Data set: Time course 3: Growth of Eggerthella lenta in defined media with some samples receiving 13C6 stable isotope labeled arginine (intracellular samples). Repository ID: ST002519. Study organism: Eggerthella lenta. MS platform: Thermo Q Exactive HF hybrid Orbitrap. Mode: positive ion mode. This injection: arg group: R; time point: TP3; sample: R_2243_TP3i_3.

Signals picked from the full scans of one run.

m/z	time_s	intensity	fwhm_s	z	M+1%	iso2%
214.124	680	7.1e4	9	-	-	-
214.134	680	5.5e4	10	-	-	-
231.130	681	7.7e4	14	-	-	-
61.040	682	3.2e5	9	-	-	-
73.089	682	4.2e4	9	-	-	-
60.045	682	5.4e5	5	-	-	-
86.060	682	4.0e5	4	-	-	-
84.960	682	3.8e5	6	-	-	-
74.060	682	3.0e5	12	-	-	-
84.081	682	1.6e5	11	-	-	-
196.162	682	1.6e5	7	-	-	-
196.180	682	1.6e5	17	-	-	-
214.119	682	1.4e5	4	-	-	-
233.122	682	7.8e4	94	-	-	-
159.027	683	5.3e4	10	-	-	-
106.050	683	4.3e4	5	-	-	-
196.156	684	8.7e4	5	-	-	-
88.076	685	2.5e5	10	-	-	-
215.077	685	5.2e4	5	-	-	-
61.040	686	3.0e5	5	-	-	-
136.062	686	2.0e5	10	-	-	-
91.054	686	6.1e4	45	-	-	-
198.174	686	6.1e4	7	-	-	-
119.072	686	3.9e4	8	-	-	-
196.221	686	6.3e4	29	-	-	-
214.109	687	4.0e5	7	-	-	-
214.060	687	9.7e4	18	-	-	-
86.060	687	4.1e5	5	-	-	-
214.034	687	3.5e5	6	-	-	-
214.143	687	1.3e5	4	-	-	-
197.168	687	7.9e4	12	-	-	-
214.123	689	9.7e4	12	-	-	-
90.055	690	5.8e5	9	-	-	-
86.060	690	4.2e5	3	-	-	-
74.060	690	3.5e5	6	-	-	-
61.040	690	2.9e5	12	-	-	-
78.042	690	5.7e4	8	-	-	-
140.997	690	4.3e4	9	-	-	-
218.084	690	3.9e4	12	-	-	-
214.071	691	4.0e5	21	-	-	-
